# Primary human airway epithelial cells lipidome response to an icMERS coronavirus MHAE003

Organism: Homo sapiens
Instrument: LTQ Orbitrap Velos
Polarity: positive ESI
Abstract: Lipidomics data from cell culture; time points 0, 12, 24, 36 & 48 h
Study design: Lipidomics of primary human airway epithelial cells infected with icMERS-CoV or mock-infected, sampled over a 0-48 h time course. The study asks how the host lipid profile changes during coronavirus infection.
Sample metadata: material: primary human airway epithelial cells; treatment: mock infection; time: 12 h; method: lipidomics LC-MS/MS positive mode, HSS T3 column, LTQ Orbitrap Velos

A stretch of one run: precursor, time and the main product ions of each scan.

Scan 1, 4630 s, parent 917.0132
829.7866	6
898.3971	6
899.3036	100
900.3103	46

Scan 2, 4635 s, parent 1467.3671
608.8761	20
833.1116	18
847.3824	16
861.3394	59
875.6641	46
891.2301	18
905.0370	26
906.0482	18
907.1731	22
908.2096	19
917.4424	55
1449.7606	22
1450.7858	46
1451.8151	100

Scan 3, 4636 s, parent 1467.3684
862.5366	46
863.1964	32
864.8019	50
875.7623	33
880.9254	36
891.1439	39
905.2010	66
906.0850	61
907.2179	77
933.1968	35
1407.1003	36
1448.7822	87
1450.0402	100
1450.8854	74

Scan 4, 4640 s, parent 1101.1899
1042.1532	4
1042.8351	3
1066.6083	7
1083.6102	20
1084.5309	100
1085.3640	3

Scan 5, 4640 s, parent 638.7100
297.3340	4
324.3618	37
325.3654	45
326.3685	8
328.3567	5
329.3602	5
352.3929	33
353.3964	47
354.3994	9
357.3913	6
381.4277	5
619.6937	48
620.6971	19
638.7080	100

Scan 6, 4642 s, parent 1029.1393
109.9134	28
127.9103	30
184.0724	100
260.7204	31
307.0835	30
320.3991	37
388.9593	29
397.1077	31
491.1212	32
684.3461	36
964.0759	31
1011.1110	72

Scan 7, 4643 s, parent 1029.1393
704.5249	5
717.0356	9
846.0327	5
966.8448	5
969.2217	23
970.1777	11
971.1776	6
972.2330	10
983.3105	4
994.2339	8
998.7090	6
999.3281	9
1011.3872	100
1012.3461	72

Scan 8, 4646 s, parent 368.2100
182.1997	8
217.2489	5
237.0336	7
241.3065	4
284.0837	4
290.2914	5
295.8388	5
305.2929	6
308.3335	20
310.2850	19
311.3531	4
332.4063	6
333.2160	9
350.3604	100

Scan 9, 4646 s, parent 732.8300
184.0730	33
732.8303	100

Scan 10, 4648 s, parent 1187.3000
599.6409	25
748.9750	29
903.1576	34
934.0646	66
1111.4288	27
1126.6056	29
1127.9172	25
1139.5630	27
1140.6921	25
1143.1281	25
1145.5690	52
1149.6981	24
1157.5300	25
1169.4954	100

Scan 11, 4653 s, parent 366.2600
191.2236	6
262.2403	5
279.2369	4
281.8057	9
306.3337	21
307.3023	5
309.3408	17
324.3589	13
330.3605	7
336.0182	5
338.4055	8
348.4305	100
349.3894	55
350.3051	6

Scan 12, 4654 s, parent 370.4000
134.1336	13
195.2137	24
253.2369	14
285.3066	12
288.3563	16
295.1724	18
296.3217	13
312.3173	24
313.2722	14
326.3491	12
328.3219	31
329.0888	58
335.3535	21
353.3311	100

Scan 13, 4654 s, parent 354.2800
103.0752	100
118.1224	15
119.0700	5
163.1325	5

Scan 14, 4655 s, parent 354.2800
175.1584	100
175.9351	5
294.2930	6
335.2891	4
337.4097	58

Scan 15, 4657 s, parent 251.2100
123.1535	3
124.1393	13
153.1847	12
154.1937	100
191.2310	14
193.2402	9
194.2404	25
195.1919	6
209.2336	3
233.2219	40
234.2510	17

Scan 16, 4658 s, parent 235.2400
119.0857	5
136.1523	23
137.0684	6
138.1700	100
139.0475	4
174.1850	7
175.2004	31
177.2248	6
179.1282	8
191.0478	4
193.1423	53
199.2330	5
217.2358	59
218.2311	14

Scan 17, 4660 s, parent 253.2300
57.0378	6
139.1704	100
169.0787	10
176.1950	6
179.1440	5
182.2000	67
197.2159	24
209.2531	6
211.2088	81
222.0688	9
237.1875	12

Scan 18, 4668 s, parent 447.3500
83.1174	3
85.1047	15
99.1117	11
141.1458	73
149.0598	5
235.2596	4
289.2098	100
307.2351	36
362.1399	3
389.3573	5
403.7850	4
428.9369	6
430.4293	14
431.2224	37

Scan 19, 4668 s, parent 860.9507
184.0730	3
282.3156	2
296.3306	4
300.3254	16
328.3571	1
338.3768	1
352.3928	2
356.3881	8
773.5024	1
842.9410	3
860.9503	100

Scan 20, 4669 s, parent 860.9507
604.8370	5
623.9946	4
676.0006	9
736.9520	5
773.7733	16
774.8770	6
775.9834	5
801.3967	8
802.7219	5
843.1932	100
844.1572	64

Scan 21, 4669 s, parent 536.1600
149.0445	34
167.0551	14
281.0505	40
299.0610	70
302.9076	15
320.9185	34
322.9137	17
344.9756	18
358.8430	27
392.8493	14
415.0357	24
417.8561	100
451.8608	14
476.8691	75

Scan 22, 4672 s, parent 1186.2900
550.8818	18
607.2749	54
607.9935	74
625.7683	18
788.0295	24
945.7626	24
1060.5475	15
1100.1954	17
1101.7750	37
1127.5688	17
1128.4017	16
1130.7599	17
1150.8440	22
1168.7482	100

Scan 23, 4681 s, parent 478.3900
102.1276	15
103.1308	3
109.1016	3
123.1171	3
263.9001	4
304.9038	16
322.9139	34
359.8435	4
360.8376	26
418.8543	17
419.8517	100
437.8625	4

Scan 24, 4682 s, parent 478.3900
361.1909	10
393.2031	10
403.6629	8
415.3241	8
417.8029	11
419.3648	24
420.2892	30
421.4887	10
433.6594	15
442.4568	10
443.4175	8
459.6659	36
460.5568	100
461.4453	56

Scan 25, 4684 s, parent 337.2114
127.0927	14
140.1683	13
155.1490	18
179.1318	18
180.1093	26
181.1946	17
182.2330	15
191.1541	14
221.7538	18
225.2666	18
277.2353	100
277.9239	31
290.3333	13
320.3647	88

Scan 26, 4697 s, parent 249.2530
132.1714	100

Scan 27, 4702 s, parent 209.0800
149.0500	66
152.2013	30
167.0690	35
191.1976	100
192.2114	7

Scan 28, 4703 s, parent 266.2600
113.1548	9
141.1813	6
151.1812	10
152.1726	25
166.2040	79
167.2144	99
168.1736	4
170.2086	8
206.1656	10
209.2654	100
222.2282	6
224.1932	8
231.2657	4
249.3082	20

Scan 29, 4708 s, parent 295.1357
123.1501	16
137.0752	32
141.1708	41
142.1280	14
183.9480	17
234.0251	34
239.0954	53
240.1325	17
251.1341	100
253.3056	100
254.1762	14
267.2419	53

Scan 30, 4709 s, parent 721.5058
184.0730	100
185.0766	7

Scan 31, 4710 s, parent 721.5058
184.0747	47
580.7991	15
595.5735	29
597.8005	28
606.7878	10
636.4626	15
661.6842	32
663.7294	13
677.7142	17
685.8538	12
686.8004	13
703.0745	61
703.8831	100
705.0015	40

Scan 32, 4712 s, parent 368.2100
132.1640	100
308.3293	4
349.3797	4
350.3837	25
351.3799	13

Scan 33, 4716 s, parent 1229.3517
607.0031	26
608.9360	20
917.4978	34
1110.2307	26
1111.2750	21
1140.1593	20
1144.8763	46
1155.0696	23
1172.1284	20
1174.5134	51
1194.0284	21
1200.0576	30
1211.7233	100
1221.1776	25

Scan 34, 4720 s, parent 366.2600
107.0782	8
205.2633	8
207.2553	8
226.1729	18
231.1332	10
278.1671	7
281.2469	8
306.2708	100
309.3365	26
322.3675	14
332.3737	9
336.1959	24

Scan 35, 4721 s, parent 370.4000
195.1787	15
227.2255	4
285.2090	14
295.1569	4
298.3033	7
310.3861	30
312.3288	13
313.3286	5
328.2598	17
329.0941	32
335.3029	7
338.2849	5
353.3662	100
354.1466	9

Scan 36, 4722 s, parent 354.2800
103.1350	100
175.1989	66
294.3593	3
337.4053	28

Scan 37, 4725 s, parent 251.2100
107.0977	8
123.0933	35
124.1436	100
136.1777	5
147.1383	7
166.0464	12
192.1690	29
195.0819	39
207.1081	11
220.9791	9

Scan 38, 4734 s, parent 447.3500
141.1514	66
149.0630	6
235.2953	7
275.2440	4
289.2918	100
303.1684	3
307.2571	32
335.6860	4
389.3370	8
403.4823	4
405.4734	6
412.3952	4
430.5039	13
431.2238	41

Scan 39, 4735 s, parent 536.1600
149.0447	30
167.0552	10
223.0636	8
281.0508	47
299.0614	81
320.9191	15
344.9767	8
359.0280	10
415.0359	46
417.8566	42
451.8627	13
476.7582	13
476.8697	100
503.1057	8

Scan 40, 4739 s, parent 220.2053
105.0760	5
108.1485	7
109.1414	5
124.0282	8
132.9220	4
146.0789	5
148.1386	5
152.8539	4
160.1122	100
161.1470	28
173.9459	9
175.1416	15
197.0998	5
202.2447	80

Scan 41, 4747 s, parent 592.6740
574.8510	100
575.7135	57

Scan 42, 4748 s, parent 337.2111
149.1741	3
179.1407	7
182.0638	3
237.2329	9
252.7626	5
277.3034	34
279.3502	17
293.2157	8
295.3077	12
296.2872	5
302.7695	4
309.3405	4
319.3367	100

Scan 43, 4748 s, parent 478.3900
102.1277	10
123.1167	4
167.9929	4
304.9035	13
322.9141	29
359.8399	3
360.8381	28
418.8547	17
419.8518	100
437.8588	3

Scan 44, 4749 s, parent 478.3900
360.2036	12
366.6960	13
375.3808	16
393.3487	27
394.2423	17
406.8268	15
415.4659	24
418.3080	63
419.2211	68
420.3953	100
421.4861	21
437.4295	16
442.6580	18
443.5239	15

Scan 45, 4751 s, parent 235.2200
113.1303	9
134.9893	5
136.0757	35
139.1068	13
151.1287	7
165.1565	11
175.2140	34
176.2244	8
192.2299	14
193.1185	100
194.2077	5
207.2091	19
217.2775	80
218.1984	40

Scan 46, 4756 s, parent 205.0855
80.1024	3
92.9716	4
104.0968	10
145.1773	4
146.1277	5
147.1184	8
149.1382	100
150.1072	6
163.1847	70
164.0729	8
169.1394	5

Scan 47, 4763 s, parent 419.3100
149.0231	28
359.8405	4
360.8382	100
378.8508	4

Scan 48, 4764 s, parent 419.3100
127.1453	59
149.1185	14
167.1690	4
275.1771	100
276.0815	6
293.2872	37
357.4354	3
359.3798	16
361.2458	5
363.4215	6
373.2677	7
377.6827	4
401.4517	42
402.4060	12

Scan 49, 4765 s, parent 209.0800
138.0942	4
149.0747	72
151.1864	13
152.1539	27
163.2100	4
166.1812	7
167.1028	37
191.0616	100
192.1210	9

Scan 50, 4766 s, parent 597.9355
428.4249	16
480.5026	14
486.5256	16
513.4120	30
517.9988	19
537.5374	48
538.3090	59
539.4243	31
540.4742	28
561.6682	22
562.7805	16
579.6021	97
580.5937	100
581.6451	46

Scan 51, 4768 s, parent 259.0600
129.1026	19
157.2059	12
162.1147	89
185.1483	100
199.2313	52
200.1526	33
203.2576	20
212.2292	10
213.2288	8
217.1841	34
227.2246	6
231.2895	8
241.2866	86
242.2038	29

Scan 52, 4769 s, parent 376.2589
259.2314	19
276.2807	9
291.2890	8
293.2571	17
304.3681	13
316.3120	55
317.2651	20
318.0822	100
319.0682	29
328.3544	18
334.3930	15
341.3556	8
358.4423	95
359.4007	31

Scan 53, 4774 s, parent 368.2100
132.1267	100
308.3152	6
309.2941	4
310.3185	4
350.4312	22
351.3467	8

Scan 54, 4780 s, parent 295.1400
95.1209	12
137.1687	11
138.1062	24
155.1971	9
167.1930	10
195.1891	100
225.2802	10
235.2394	87
237.2876	61
239.0594	53
268.8762	7
279.1495	25

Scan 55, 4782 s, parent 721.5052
184.1282	60
595.6720	24
597.7181	36
636.2487	20
637.1053	18
660.2828	26
661.3464	26
662.0201	37
663.7809	29
677.6064	15
685.9045	15
703.0804	61
703.8834	100
704.7079	37

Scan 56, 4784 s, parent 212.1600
108.1233	9
140.1717	76
151.1938	8
152.1612	48
153.1504	51
156.1991	14
166.2038	5
167.1186	14
168.0771	20
171.1907	4
180.2078	18
194.2349	100
195.2423	35
195.9483	4

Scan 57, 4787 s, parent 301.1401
115.1429	12
128.9494	10
146.9573	11
156.1920	10
179.1361	55
203.2485	19
241.2858	100
243.2529	15
244.3022	30
253.3010	12
259.2538	12
260.1017	25
270.8174	22
282.3113	76

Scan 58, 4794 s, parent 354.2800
103.1418	100
175.1717	57
335.7675	4
337.3755	36

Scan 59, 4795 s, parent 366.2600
109.1010	48
111.1157	32
123.1152	35
154.1192	100
162.0119	34
218.1076	31
270.1709	36
290.8114	27
324.3325	32
348.2175	63

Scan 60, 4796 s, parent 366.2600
142.1778	5
154.1918	33
155.0933	4
192.7811	3
212.1549	4
236.0300	4
240.2869	7
267.2704	4
281.2542	9
285.2925	4
289.0338	10
295.8387	7
321.7332	13
348.4141	100

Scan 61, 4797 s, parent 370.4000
133.1579	18
195.1870	21
227.1517	19
241.2333	13
254.2130	12
273.2264	13
285.0512	41
286.2607	12
295.2062	21
300.2990	11
311.2532	16
312.2148	18
329.1874	63
353.3920	100

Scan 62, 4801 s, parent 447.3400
99.1257	17
141.1865	84
149.1161	8
289.2895	100
307.3326	45
362.2936	9
363.1630	9
387.1385	11
389.3603	13
403.4097	4
419.5078	4
429.5048	46
430.3833	10
431.2543	41

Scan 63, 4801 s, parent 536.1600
149.0446	37
167.0551	13
223.0627	9
281.0505	52
299.0611	100
320.9188	11
344.9753	12
359.0281	15
415.0355	55
417.8563	31
451.8617	11
476.7589	10
476.8692	75
503.1072	12

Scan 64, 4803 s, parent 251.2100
154.1896	100
175.1361	4
191.2441	12
194.2393	21
209.2433	5
215.2503	3
233.2386	33

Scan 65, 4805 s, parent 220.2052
94.1019	13
98.0273	28
118.9714	47
122.9259	28
130.1149	47
139.1528	25
146.1758	43
148.1815	14
161.1116	20
162.9125	13
165.1951	14
178.9148	14
185.0807	25
203.2315	100

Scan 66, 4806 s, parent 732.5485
184.1217	100
184.9763	4
496.8458	6
547.5884	4
591.7156	9
634.8448	4
647.6205	5
671.9073	4
672.8008	9
673.7090	4
674.7461	8
714.1138	24
714.9445	29
715.8099	25

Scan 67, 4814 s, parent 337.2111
193.2081	4
205.2241	3
207.2274	4
223.1180	4
277.3254	16
279.3357	14
293.3600	5
295.2051	15
296.0799	4
319.3598	100
320.3625	21

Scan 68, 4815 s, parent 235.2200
98.1336	12
132.1615	28
136.0112	19
138.1612	100
149.9335	5
151.1820	7
153.1606	24
175.1840	26
176.1702	10
179.2009	11
193.1456	44
194.0206	7
217.2353	58
218.1688	13

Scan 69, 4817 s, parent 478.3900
102.1276	9
109.1008	3
263.9007	4
304.9033	16
322.9141	34
359.8434	4
360.8376	29
418.8545	23
419.8517	100
437.8611	3

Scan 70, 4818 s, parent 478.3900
360.1268	8
361.0538	17
393.3819	9
394.2830	17
418.2978	39
419.1717	28
420.2040	24
421.3662	21
433.7026	8
436.4536	14
442.4755	15
459.5527	34
460.4897	100
461.4613	50

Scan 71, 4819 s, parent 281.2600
140.1445	10
180.2323	32
181.2357	50
182.2050	38
205.1743	13
206.2572	23
207.1358	33
221.2668	18
223.2676	9
224.2642	61
238.2757	34
239.2304	13
263.2814	100
264.2928	44

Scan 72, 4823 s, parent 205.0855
133.1093	4
135.0994	10
146.9166	5
149.1630	100
159.9598	5
164.1983	12
177.9232	4
180.0287	4

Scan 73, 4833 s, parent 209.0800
135.1815	3
138.1516	4
149.0652	72
152.1833	26
167.1341	50
191.1196	100
192.1017	5

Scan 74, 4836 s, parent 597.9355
512.8262	15
513.4590	34
537.9982	92
538.8579	17
539.5475	26
540.4228	31
553.5292	16
554.3132	20
555.7144	21
562.6854	15
569.5836	20
579.6667	66
580.6538	100
581.6435	60

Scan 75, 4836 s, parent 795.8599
118.1224	5
132.1379	16
352.3926	15
646.7153	6
664.7310	100
678.7517	5

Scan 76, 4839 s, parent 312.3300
118.1237	13
125.0306	11
180.9844	22
210.2613	12
216.1887	10
224.1225	15
228.0689	11
228.9516	8
238.8994	15
253.3106	41
270.3360	34
277.2954	17
295.3226	100
296.7622	13

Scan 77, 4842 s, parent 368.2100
133.1084	20
205.1949	17
256.3216	23
259.3261	20
265.2394	45
266.2612	20
284.3574	25
307.3026	30
310.3398	87
311.2849	100
319.3313	26
325.2087	20
332.3815	56
349.6948	86

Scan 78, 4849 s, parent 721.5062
184.1151	89
575.6693	10
580.7706	28
595.6442	55
597.8259	100
636.3992	23
661.7515	21
662.8650	18
663.6812	19
677.7411	14
678.8021	24
702.8574	43
703.8342	83
704.8456	35

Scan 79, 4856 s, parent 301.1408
121.0885	5
170.1613	9
179.2081	11
201.1949	6
223.2525	8
228.8122	8
237.2962	5
242.2020	9
243.2578	27
245.2740	13
253.2875	8
257.2676	22
283.2853	100
284.3077	19

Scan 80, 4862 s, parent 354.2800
103.1129	100
118.1600	33
175.1662	64
337.3592	39

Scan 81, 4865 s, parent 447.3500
141.0979	76
149.1211	14
235.2476	7
287.6881	4
289.1749	100
307.3768	45
335.3479	4
363.1571	5
387.6541	9
389.3990	12
391.4396	5
429.3795	50
430.3187	10
431.2776	49

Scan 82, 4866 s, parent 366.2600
282.3380	6
292.2963	12
296.3064	6
306.2432	26
307.3141	12
308.2976	10
309.2597	6
321.2971	7
322.2542	6
323.3237	6
324.2987	14
330.3637	6
348.4174	100
349.4250	32

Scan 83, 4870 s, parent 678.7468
184.2040	4
593.2979	4
617.8506	4
618.7386	8
619.5865	5
620.6730	5
643.8763	5
660.9265	100
661.7495	62
662.6917	7

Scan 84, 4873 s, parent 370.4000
128.1412	9
195.1503	12
282.2607	9
285.1088	28
296.3011	10
297.2957	9
311.3869	14
313.3286	10
326.2325	12
329.2154	39
335.9935	15
340.3512	12
353.4066	100
354.2036	8

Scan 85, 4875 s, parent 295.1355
140.1499	18
193.9708	3
210.2402	3
234.2728	3
235.2941	25
237.2407	16
239.1399	8
249.1905	10
253.3140	9
267.2912	3
277.3473	100
279.0930	6

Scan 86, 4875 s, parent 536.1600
149.0446	41
167.0551	14
221.0835	9
223.0630	10
281.0505	57
299.0611	100
320.9189	15
344.9751	13
359.0275	16
415.0355	56
417.8562	41
451.8619	13
476.8692	88
503.1064	9

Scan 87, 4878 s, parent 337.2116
135.1172	7
179.1154	16
205.2303	6
207.1448	9
224.9938	7
277.3230	16
279.3115	19
280.3227	8
281.3447	6
293.2801	9
295.3391	8
301.3749	7
319.3493	100
320.2956	23

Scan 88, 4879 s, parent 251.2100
98.1313	5
124.1441	14
139.1799	13
152.1749	6
154.1508	100
154.8293	6
175.2105	4
179.2081	16
180.1695	12
191.2353	15
194.2169	28
209.1915	3
233.2276	37
234.2293	19

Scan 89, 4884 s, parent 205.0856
104.1180	4
105.0956	3
137.1402	4
148.1712	12
149.0928	100
150.1074	8
161.0086	4
163.1177	87
164.0989	43
170.1777	3
187.1959	51
189.0473	4

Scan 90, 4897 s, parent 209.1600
149.1086	85
149.8264	5
167.1458	41
181.2210	5
191.1873	100

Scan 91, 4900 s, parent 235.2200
98.1104	21
112.9717	10
133.1033	10
147.1624	4
177.2137	10
193.1707	89
194.0610	11
207.2541	14
217.2378	100
218.9062	4
